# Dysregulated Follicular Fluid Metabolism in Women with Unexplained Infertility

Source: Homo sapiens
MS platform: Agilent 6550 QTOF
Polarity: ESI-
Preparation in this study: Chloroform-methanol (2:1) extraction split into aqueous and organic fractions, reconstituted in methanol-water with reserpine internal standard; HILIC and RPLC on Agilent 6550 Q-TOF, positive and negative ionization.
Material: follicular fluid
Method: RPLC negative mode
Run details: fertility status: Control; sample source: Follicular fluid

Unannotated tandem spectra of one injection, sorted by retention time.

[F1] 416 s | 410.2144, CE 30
368.155/1.000,351.008/0.819,350.975/0.530,331.223/0.625,330.975/0.857,303.103/0.581,302.980/0.625,268.988/0.446,252.986/0.800,248.998/0.490,248.981/0.697,235.136/0.470,227.012/0.484,222.995/0.599,202.988/0.571,194.982/0.562,172.998/0.545,148.882/0.743,136.985/0.800,113.022/0.493,113.007/0.698,112.914/0.528

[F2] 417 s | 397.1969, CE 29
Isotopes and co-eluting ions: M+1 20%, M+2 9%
380.982/0.553,356.974/0.634,340.973/1.000,330.987/0.520,328.988/0.648,328.973/0.663,318.981/0.501,290.975/0.811,280.986/0.549,244.999/0.638,237.976/0.521,232.973/0.657,230.987/0.740,196.037/0.561,182.028/0.495,179.832/0.564,172.992/0.521,170.985/0.510,165.031/0.698,140.964/0.553,116.004/0.583,113.025/0.811

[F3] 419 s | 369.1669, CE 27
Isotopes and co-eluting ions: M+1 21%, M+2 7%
369.162/1.000,352.969/0.063,330.978/0.042,328.979/0.046,327.235/0.031,312.970/0.053,304.980/0.064,302.956/0.033,289.005/0.064,284.982/0.039,282.977/0.061,278.984/0.040,268.988/0.053,265.011/0.044,264.986/0.054,258.929/0.042,252.985/0.060,227.944/0.041,220.072/0.033,204.983/0.038,202.989/0.040,178.974/0.037

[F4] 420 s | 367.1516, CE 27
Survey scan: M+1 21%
367.149/1.000,348.988/0.189,328.983/0.150,328.932/0.087,320.991/0.075,306.986/0.171,290.991/0.074,290.955/0.083,280.975/0.066,278.957/0.103,258.009/0.074,256.264/0.092,244.930/0.097,242.970/0.105,242.948/0.074,232.963/0.072,225.979/0.114,202.978/0.076,190.965/0.088,170.054/0.098,147.052/0.136,128.997/0.083

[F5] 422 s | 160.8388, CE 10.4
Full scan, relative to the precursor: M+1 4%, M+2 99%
160.840/1.000,145.855/0.260,129.864/0.236,118.031/0.159,113.014/0.379

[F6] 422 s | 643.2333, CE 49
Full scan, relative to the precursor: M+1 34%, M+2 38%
587.211/0.434,572.254/0.563,443.029/0.601,429.186/0.515,404.983/0.480,356.976/0.744,356.143/0.437,342.084/0.655,311.026/0.705,305.061/0.574,272.977/0.516,253.075/0.654,230.984/0.415,224.988/0.423,220.961/0.561,218.965/0.817,212.054/0.471,211.034/0.667,181.006/0.433,177.129/0.476,156.977/0.526,123.003/1.000

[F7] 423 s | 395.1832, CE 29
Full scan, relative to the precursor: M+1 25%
395.184/1.000,374.967/0.067,357.974/0.063,356.973/0.054,330.974/0.055,328.977/0.095,315.975/0.053,314.969/0.053,293.019/0.062,290.984/0.137,288.980/0.051,288.962/0.057,270.997/0.049,266.966/0.050,266.942/0.053,245.990/0.061,240.983/0.057,210.952/0.057,208.980/0.059,190.981/0.047,182.027/0.126,128.993/0.051

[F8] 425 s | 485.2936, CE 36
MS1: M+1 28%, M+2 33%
449.226/0.473,428.934/0.479,380.998/0.420,376.974/0.741,371.981/0.433,369.091/0.709,366.932/0.540,364.950/0.579,344.986/0.494,325.029/0.491,322.995/0.848,302.981/1.000,295.001/0.428,280.992/0.493,279.022/0.448,268.988/0.438,257.190/0.454,248.975/0.581,241.094/0.401,195.952/0.578,147.002/0.462,129.000/0.798

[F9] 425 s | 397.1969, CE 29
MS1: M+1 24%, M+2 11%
397.195/1.000,378.971/0.050,358.987/0.064,350.982/0.064,340.982/0.128,318.933/0.036,316.981/0.057,309.971/0.065,302.914/0.040,300.934/0.039,290.982/0.055,290.943/0.067,284.977/0.037,266.982/0.043,252.969/0.041,210.999/0.040,187.000/0.042,171.935/0.045,156.894/0.052,117.018/0.049,113.022/0.045,113.010/0.049

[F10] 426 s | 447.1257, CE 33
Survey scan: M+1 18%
447.130/1.000,418.087/0.024,366.979/0.022,347.059/0.024,335.989/0.021,331.183/0.025,327.204/0.023,327.009/0.028,302.979/0.033,284.974/0.032,278.965/0.043,266.977/0.030,238.964/0.026,236.019/0.030,222.990/0.025,194.987/0.026,189.135/0.027,179.977/0.023,179.008/0.047,149.000/0.174,109.005/0.021,108.992/0.031

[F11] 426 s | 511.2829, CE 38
511.282/1.000,493.283/0.074,447.109/0.057,366.980/0.065,335.226/0.075,328.979/0.098,323.904/0.055,316.981/0.075,284.977/0.067,260.893/0.055,258.987/0.066,245.205/0.063,210.984/0.062,182.946/0.072,175.024/0.062,164.017/0.063,163.000/0.058,156.990/0.056,116.010/0.085,114.022/0.070,113.017/0.470,108.990/0.069

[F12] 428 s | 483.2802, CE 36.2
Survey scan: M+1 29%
448.306/0.552,447.213/0.470,399.281/1.000,399.213/0.475,398.984/0.603,382.961/0.639,360.974/0.556,340.975/0.731,338.958/0.719,331.262/0.625,331.219/0.639,330.924/0.497,318.981/0.541,316.983/0.559,303.973/0.478,298.980/0.598,287.113/0.475,279.007/0.535,278.958/0.596,278.937/0.499,240.954/0.516,210.982/0.539

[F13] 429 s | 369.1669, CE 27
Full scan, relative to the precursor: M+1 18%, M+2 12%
369.166/1.000,352.980/0.045,350.982/0.051,330.952/0.035,328.981/0.055,328.950/0.040,317.998/0.035,312.976/0.046,311.168/0.046,305.000/0.044,303.003/0.035,290.955/0.050,282.949/0.042,266.966/0.059,265.017/0.069,254.983/0.043,214.992/0.043,192.859/0.035,168.969/0.035,146.845/0.038,142.993/0.035,113.095/0.044

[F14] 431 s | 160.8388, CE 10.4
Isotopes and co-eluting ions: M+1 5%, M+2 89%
160.837/1.000,143.865/0.121,142.997/0.277,118.025/0.198,118.014/0.389,116.928/0.119

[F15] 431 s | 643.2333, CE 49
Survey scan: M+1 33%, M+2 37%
473.959/0.332,464.983/0.383,426.968/0.428,418.079/0.410,402.974/0.327,343.983/0.338,302.952/0.391,295.037/0.327,267.004/0.322,262.988/0.343,249.939/0.349,228.989/0.870,227.111/0.403,220.936/0.505,211.060/1.000,177.029/0.650,170.930/0.349,160.928/0.375,146.866/0.521,130.886/0.421,118.992/0.419,113.010/0.374

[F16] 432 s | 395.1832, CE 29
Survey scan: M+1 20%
395.180/1.000,361.008/0.036,345.206/0.032,328.976/0.036,314.987/0.045,314.938/0.042,309.992/0.032,296.980/0.031,290.982/0.070,281.004/0.044,280.980/0.059,278.975/0.032,274.989/0.035,256.002/0.036,240.971/0.034,225.147/0.030,222.958/0.033,182.017/0.046,171.941/0.043,159.003/0.035,135.002/0.036,130.934/0.037

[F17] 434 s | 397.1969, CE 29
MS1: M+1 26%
397.199/1.000,360.988/0.036,358.972/0.043,337.230/0.050,328.921/0.032,327.140/0.037,318.980/0.067,306.921/0.053,294.930/0.038,292.983/0.052,290.985/0.038,288.963/0.043,277.101/0.034,270.950/0.045,260.940/0.037,232.976/0.032,222.999/0.049,220.982/0.048,176.949/0.034,144.982/0.034,113.021/0.049,111.000/0.050

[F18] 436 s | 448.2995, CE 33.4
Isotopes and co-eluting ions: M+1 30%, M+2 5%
448.300/1.000,429.014/0.044,415.185/0.044,404.293/0.044,386.302/0.039,386.255/0.043,382.966/0.048,368.976/0.053,331.226/0.053,318.943/0.041,316.969/0.034,299.142/0.043,297.098/0.036,284.992/0.042,278.983/0.040,260.993/0.051,206.983/0.040,179.996/0.046,158.984/0.038,148.999/0.055,148.975/0.060,108.990/0.038

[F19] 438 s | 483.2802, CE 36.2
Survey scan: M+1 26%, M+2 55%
450.265/0.224,449.305/0.445,448.297/0.713,448.221/0.257,399.288/1.000,366.979/0.238,361.953/0.314,340.981/0.355,340.950/0.230,339.986/0.245,332.186/0.276,331.222/0.282,322.985/0.301,302.986/0.243,302.969/0.291,301.220/0.223,264.232/0.331,242.958/0.410,226.986/0.371,178.960/0.380,166.996/0.257,115.074/0.503

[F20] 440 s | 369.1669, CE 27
369.169/1.000,352.981/0.048,349.008/0.039,330.962/0.053,328.957/0.042,312.947/0.040,310.995/0.042,290.937/0.047,282.998/0.035,268.994/0.044,266.999/0.083,266.977/0.065,264.983/0.070,255.003/0.040,224.031/0.045,204.987/0.041,192.980/0.047,190.968/0.039,173.006/0.043,171.967/0.045,134.990/0.037,116.995/0.039

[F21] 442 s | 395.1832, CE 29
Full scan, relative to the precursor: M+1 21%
395.181/1.000,378.977/0.074,358.974/0.102,356.982/0.050,334.978/0.056,330.975/0.035,328.978/0.048,313.124/0.037,312.000/0.049,308.978/0.047,228.941/0.051,216.944/0.041,198.980/0.055,180.982/0.051,178.979/0.062,144.069/0.036,139.070/0.041,135.043/0.036,134.993/0.046,127.036/0.040,116.992/0.037,100.957/0.038

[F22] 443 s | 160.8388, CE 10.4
160.837/1.000,118.924/0.363,118.027/0.428,117.923/0.159

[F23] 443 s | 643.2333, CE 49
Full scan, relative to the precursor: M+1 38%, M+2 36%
461.005/0.586,420.960/0.497,400.942/0.687,388.992/0.562,350.956/0.496,346.981/0.594,314.986/0.460,311.032/0.649,306.989/0.722,256.974/0.737,253.130/0.548,249.070/0.727,234.971/0.521,216.991/0.531,192.854/0.493,180.955/0.525,167.053/0.453,149.043/0.496,145.008/0.644,118.934/0.524,113.011/1.000,109.022/0.507

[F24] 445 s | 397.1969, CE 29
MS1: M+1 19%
397.194/1.000,356.976/0.027,340.976/0.031,334.952/0.031,333.134/0.036,318.967/0.030,316.985/0.030,308.985/0.039,298.992/0.040,289.000/0.057,285.175/0.040,272.996/0.035,266.978/0.030,246.996/0.064,238.948/0.031,217.006/0.030,216.973/0.029,207.024/0.040,196.965/0.033,196.046/0.032,154.963/0.032,113.022/0.030

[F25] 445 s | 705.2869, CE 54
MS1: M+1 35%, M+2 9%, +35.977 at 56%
670.899/0.062,465.915/0.094,434.978/0.076,396.928/0.095,394.979/0.081,386.963/0.085,330.950/0.071,317.116/0.092,268.937/0.084,211.095/0.165,190.081/0.136,189.072/0.588,145.048/0.567,142.948/0.085,140.935/0.057,140.923/0.080,129.042/0.071,128.883/0.061,128.040/0.069,127.036/1.000,126.986/0.078,101.057/0.161

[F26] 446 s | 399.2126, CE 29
399.210/1.000,382.972/0.027,378.978/0.048,353.970/0.026,350.971/0.050,340.986/0.049,334.990/0.028,320.995/0.072,318.967/0.031,316.972/0.026,306.962/0.028,295.192/0.028,294.978/0.028,292.972/0.032,291.997/0.031,290.979/0.047,266.985/0.026,259.957/0.037,251.986/0.030,241.024/0.030,234.998/0.028,168.987/0.025

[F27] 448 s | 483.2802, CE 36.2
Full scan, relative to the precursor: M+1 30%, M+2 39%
449.261/0.146,448.301/1.000,448.244/0.265,415.164/0.117,400.282/0.134,400.257/0.175,399.287/0.299,344.217/0.115,340.982/0.221,331.227/0.313,331.197/0.286,331.164/0.156,318.968/0.134,310.944/0.154,278.987/0.187,266.954/0.121,230.984/0.132,198.975/0.142,134.060/0.218,116.010/0.116,115.069/0.184,113.025/0.206

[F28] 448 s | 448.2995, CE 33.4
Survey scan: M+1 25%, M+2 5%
448.300/1.000,404.288/0.027,402.305/0.033,387.302/0.039,386.303/0.055,386.259/0.031,384.286/0.035,345.278/0.033,339.967/0.041,334.991/0.026,331.180/0.047,330.192/0.028,320.993/0.027,303.974/0.030,294.977/0.028,290.968/0.039,268.977/0.027,260.996/0.028,230.984/0.039,220.986/0.025,204.091/0.026,187.076/0.035

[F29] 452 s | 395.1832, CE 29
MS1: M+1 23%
395.180/1.000,377.214/0.055,376.958/0.042,362.994/0.040,360.221/0.046,337.975/0.039,334.991/0.067,334.918/0.042,316.943/0.051,282.945/0.053,278.926/0.034,264.991/0.047,248.965/0.038,222.992/0.079,211.123/0.039,194.978/0.040,182.021/0.050,163.003/0.057,162.815/0.034,154.993/0.051,150.988/0.043,127.031/0.048

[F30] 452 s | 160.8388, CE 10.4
160.838/1.000,140.995/0.260,120.983/0.171,116.915/0.276

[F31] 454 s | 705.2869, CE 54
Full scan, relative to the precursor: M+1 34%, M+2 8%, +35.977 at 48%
398.935/0.108,388.985/0.115,351.040/0.087,348.991/0.100,345.977/0.091,332.125/0.175,318.106/0.099,292.024/0.129,190.065/0.135,189.101/0.118,189.074/1.000,189.056/0.429,171.042/0.127,145.046/0.721,144.858/0.113,142.989/0.114,128.026/0.091,127.036/0.958,109.028/0.263,109.010/0.095,103.004/0.159,101.059/0.384

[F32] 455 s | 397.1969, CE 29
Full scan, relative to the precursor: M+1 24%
397.196/1.000,358.972/0.032,358.910/0.026,340.919/0.046,334.965/0.037,325.213/0.029,314.981/0.027,300.988/0.028,292.984/0.045,288.980/0.055,288.959/0.036,281.973/0.027,280.013/0.039,254.945/0.039,216.988/0.029,190.079/0.027,183.104/0.029,174.139/0.037,145.020/0.035,135.880/0.029,127.017/0.037,101.024/0.032

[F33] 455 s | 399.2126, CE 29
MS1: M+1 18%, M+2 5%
399.210/1.000,382.971/0.039,380.984/0.024,378.977/0.051,367.107/0.048,360.918/0.031,352.908/0.031,340.980/0.053,316.973/0.032,314.987/0.039,311.001/0.023,293.981/0.040,291.986/0.026,290.956/0.031,277.976/0.023,256.984/0.085,238.968/0.034,228.949/0.031,210.994/0.035,188.980/0.032,174.834/0.075,116.986/0.033

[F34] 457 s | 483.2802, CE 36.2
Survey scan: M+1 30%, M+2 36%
449.281/0.179,448.294/1.000,448.220/0.206,442.979/0.292,429.266/0.183,402.947/0.232,400.280/0.202,399.288/0.489,399.248/0.347,354.978/0.209,353.910/0.258,343.230/0.224,331.223/0.890,318.979/0.195,310.039/0.377,265.930/0.190,262.957/0.222,230.980/0.186,216.988/0.179,143.982/0.204,130.991/0.289,115.072/0.829

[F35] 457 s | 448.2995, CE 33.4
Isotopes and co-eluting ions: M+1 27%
448.300/1.000,405.319/0.042,405.242/0.032,404.311/0.083,404.256/0.032,403.296/0.034,403.275/0.046,402.298/0.082,402.256/0.028,387.279/0.048,386.301/0.077,386.264/0.047,379.037/0.043,309.017/0.031,307.988/0.041,228.984/0.036,216.958/0.037,209.933/0.041,194.976/0.035,168.037/0.039,144.865/0.035,110.998/0.046

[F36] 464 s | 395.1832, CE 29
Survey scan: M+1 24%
395.183/1.000,378.953/0.038,363.169/0.035,356.021/0.022,337.986/0.022,329.974/0.038,328.982/0.018,326.952/0.031,315.989/0.019,314.981/0.035,311.984/0.030,293.240/0.021,291.967/0.020,290.973/0.024,286.978/0.031,275.236/0.025,268.982/0.019,177.018/0.028,176.980/0.019,131.988/0.021,112.899/0.019,108.990/0.034

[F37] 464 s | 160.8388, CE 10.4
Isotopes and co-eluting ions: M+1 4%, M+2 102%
160.837/1.000,118.991/0.100,118.029/0.078

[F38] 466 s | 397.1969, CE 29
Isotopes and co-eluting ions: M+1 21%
397.196/1.000,378.976/0.049,364.974/0.036,358.977/0.032,358.925/0.034,340.976/0.038,340.025/0.032,338.985/0.055,328.982/0.049,320.954/0.047,292.984/0.041,291.002/0.037,288.970/0.040,234.834/0.048,233.882/0.034,212.097/0.050,202.975/0.032,182.857/0.044,170.197/0.035,164.968/0.044,161.016/0.034,113.003/0.043

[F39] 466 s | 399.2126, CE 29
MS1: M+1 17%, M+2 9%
399.213/1.000,380.993/0.026,380.971/0.034,378.970/0.041,360.987/0.061,340.976/0.029,316.980/0.029,316.963/0.035,290.978/0.025,290.949/0.028,274.987/0.026,257.027/0.026,253.979/0.025,250.990/0.035,213.017/0.029,204.986/0.030,204.963/0.030,196.110/0.024,178.876/0.026,174.981/0.026,143.865/0.033,112.972/0.039

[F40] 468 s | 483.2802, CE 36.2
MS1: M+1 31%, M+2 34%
450.239/0.521,449.305/0.632,449.251/1.000,448.280/0.883,399.286/0.659,390.093/0.422,378.972/0.452,348.966/0.371,331.226/0.714,329.008/0.381,316.980/0.392,300.988/0.403,299.005/0.470,279.005/0.353,253.986/0.559,245.986/0.666,238.953/0.360,182.983/0.380,154.987/0.364,131.022/0.359,115.069/0.473,113.000/0.402

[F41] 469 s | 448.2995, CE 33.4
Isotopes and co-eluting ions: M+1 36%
448.301/1.000,431.245/0.088,430.980/0.075,410.984/0.100,408.985/0.081,364.974/0.083,360.985/0.078,302.979/0.101,292.983/0.072,292.954/0.098,281.990/0.119,274.891/0.068,266.994/0.068,261.032/0.081,227.199/0.453,227.169/0.186,224.067/0.120,152.995/0.079,148.933/0.089,136.981/0.072,128.893/0.089,113.023/0.319

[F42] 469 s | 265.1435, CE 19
265.144/1.000,226.992/0.061,226.952/0.030,220.900/0.041,218.952/0.028,217.972/0.072,216.987/0.068,212.925/0.044,207.011/0.032,204.990/0.031,204.954/0.034,194.983/0.032,178.989/0.053,178.078/0.032,154.985/0.041,148.849/0.031,147.035/0.055,146.985/0.032,146.850/0.038,140.960/0.060,125.007/0.054,116.976/0.043

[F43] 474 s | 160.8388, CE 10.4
160.838/1.000,146.959/0.102,133.026/0.229,118.912/0.160,118.017/0.268,116.885/0.227

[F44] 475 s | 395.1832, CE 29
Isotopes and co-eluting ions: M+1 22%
395.180/1.000,367.255/0.057,366.985/0.061,356.967/0.048,336.994/0.077,336.936/0.064,326.983/0.040,316.969/0.064,304.946/0.039,301.962/0.065,294.983/0.052,292.972/0.058,290.987/0.064,287.964/0.060,254.962/0.034,240.983/0.115,238.984/0.053,230.984/0.049,228.993/0.039,226.990/0.035,180.961/0.036,118.897/0.057

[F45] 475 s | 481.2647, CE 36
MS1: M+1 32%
449.246/0.682,448.300/0.566,443.276/1.000,397.267/0.762,376.976/0.419,367.155/0.401,340.978/0.504,331.226/0.636,329.205/0.563,316.984/0.513,308.992/0.485,302.985/0.581,290.974/0.616,262.993/0.422,240.988/0.465,227.184/0.501,208.011/0.573,186.995/0.369,146.866/0.719,115.068/0.820,113.017/0.838,113.004/0.455

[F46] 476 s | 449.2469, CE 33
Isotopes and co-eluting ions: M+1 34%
449.250/0.065,228.198/0.034,227.197/1.000,224.063/0.071,168.036/0.049,113.020/0.059

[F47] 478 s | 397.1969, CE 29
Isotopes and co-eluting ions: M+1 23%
397.199/1.000,380.983/0.046,380.966/0.055,358.965/0.068,340.982/0.063,338.984/0.049,309.979/0.048,290.972/0.069,288.992/0.046,275.232/0.046,266.152/0.058,254.969/0.058,240.968/0.068,203.122/0.071,192.033/0.053,182.025/0.052,171.905/0.045,166.829/0.047,149.070/0.074,144.980/0.045,142.158/0.068,127.050/0.058

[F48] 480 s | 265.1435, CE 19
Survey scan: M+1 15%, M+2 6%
265.144/1.000,246.991/0.044,244.984/0.019,229.014/0.020,223.164/0.040,222.979/0.031,216.986/0.081,212.864/0.021,196.957/0.021,196.147/0.023,190.987/0.022,185.043/0.035,182.988/0.027,178.974/0.047,152.975/0.037,150.997/0.034,146.860/0.037,144.839/0.021,131.005/0.053,129.987/0.023,125.096/0.032,124.015/0.034

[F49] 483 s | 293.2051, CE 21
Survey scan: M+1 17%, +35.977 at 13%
277.172/0.536,275.876/0.555,256.995/0.419,250.000/0.462,237.144/0.389,237.052/1.000,232.985/0.561,218.983/0.621,216.989/0.837,214.983/0.382,204.967/0.659,195.105/0.401,194.060/0.418,193.153/0.413,185.086/0.456,183.139/0.641,183.008/0.504,161.017/0.464,149.009/0.440,147.069/0.369,127.073/0.363,113.085/0.544

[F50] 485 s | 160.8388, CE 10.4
160.838/1.000,143.860/0.112,136.141/0.064,118.020/0.054

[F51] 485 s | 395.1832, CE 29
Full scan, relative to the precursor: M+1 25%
395.183/1.000,378.919/0.051,356.977/0.109,336.963/0.047,334.995/0.077,328.979/0.139,324.966/0.055,310.977/0.051,290.954/0.058,282.963/0.047,278.988/0.076,264.989/0.063,252.239/0.053,241.091/0.065,227.113/0.055,216.989/0.058,199.964/0.059,182.017/0.065,170.983/0.074,142.985/0.063,138.997/0.064,109.059/0.049

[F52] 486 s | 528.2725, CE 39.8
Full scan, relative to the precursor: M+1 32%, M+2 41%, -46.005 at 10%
448.304/0.036,255.225/0.049,254.213/0.167,253.213/1.000,224.063/0.080,168.037/0.040

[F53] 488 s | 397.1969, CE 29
397.199/1.000,378.956/0.114,378.928/0.075,376.980/0.074,369.278/0.084,366.984/0.083,352.255/0.059,310.995/0.091,300.982/0.077,290.984/0.061,286.987/0.082,282.997/0.082,266.985/0.109,254.976/0.082,240.989/0.062,216.987/0.085,201.033/0.070,190.973/0.069,168.986/0.082,131.010/0.082,113.018/0.063,112.984/0.066

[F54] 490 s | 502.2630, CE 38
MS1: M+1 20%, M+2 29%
228.201/0.154,227.197/1.000,224.065/0.075,168.037/0.034

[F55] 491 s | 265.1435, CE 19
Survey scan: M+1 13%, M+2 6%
265.141/1.000,248.989/0.020,246.985/0.022,228.988/0.062,226.991/0.055,224.998/0.040,222.855/0.036,222.055/0.025,221.184/0.019,216.954/0.027,196.974/0.023,194.983/0.021,191.006/0.042,186.921/0.036,178.984/0.019,178.146/0.037,178.020/0.059,168.949/0.018,160.963/0.039,130.990/0.020,123.981/0.053,116.995/0.030

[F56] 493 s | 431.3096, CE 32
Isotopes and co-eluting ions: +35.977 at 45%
431.304/0.059,394.970/0.038,392.979/0.056,370.987/0.039,345.240/0.039,341.999/0.031,333.235/0.036,333.177/0.038,332.991/0.046,332.221/0.183,332.175/0.043,331.278/0.048,331.219/1.000,320.992/0.041,314.960/0.033,297.014/0.034,269.013/0.050,222.949/0.038,214.974/0.039,199.999/0.032,125.072/0.035,113.019/0.053

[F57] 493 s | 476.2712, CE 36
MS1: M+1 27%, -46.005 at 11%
280.227/0.067,279.227/0.405,254.215/0.181,253.212/1.000,224.063/0.072,168.035/0.046,152.993/0.042,140.007/0.039

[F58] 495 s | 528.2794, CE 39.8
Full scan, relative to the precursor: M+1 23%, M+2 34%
255.224/0.042,254.214/0.115,253.212/1.000,224.064/0.062,168.036/0.037

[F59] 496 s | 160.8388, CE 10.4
160.837/1.000,143.006/0.073,142.983/0.262,119.010/0.154,118.017/0.174,116.927/0.308,113.014/0.149

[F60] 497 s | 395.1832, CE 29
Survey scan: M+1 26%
378.983/0.402,377.001/0.395,376.961/0.481,369.211/0.378,358.932/0.363,354.981/0.363,343.230/0.361,334.986/0.379,328.972/0.384,314.969/0.498,298.945/0.490,293.190/0.357,291.001/0.495,290.985/1.000,288.978/0.452,279.006/0.548,250.975/0.478,216.983/0.496,171.105/0.400,147.891/0.576,118.988/0.480,118.889/0.471

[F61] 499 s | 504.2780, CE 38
280.225/0.144,279.227/1.000,242.075/0.043,229.205/0.044,228.201/0.135,227.197/0.908,224.065/0.197,168.040/0.097,152.992/0.061

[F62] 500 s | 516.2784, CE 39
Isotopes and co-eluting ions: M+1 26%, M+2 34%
242.213/0.170,242.075/0.033,241.213/1.000,224.065/0.078,168.041/0.038

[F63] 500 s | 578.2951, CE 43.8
374.983/0.037,354.999/0.040,305.228/0.061,304.231/0.244,303.227/1.000,301.219/0.058,290.985/0.042,286.182/0.039,259.235/0.079,259.209/0.086,242.075/0.119,242.044/0.051,231.211/0.043,224.064/0.234,205.194/0.050,177.088/0.078,168.042/0.197,168.017/0.096,167.982/0.036,152.990/0.100,141.088/0.041,112.978/0.040
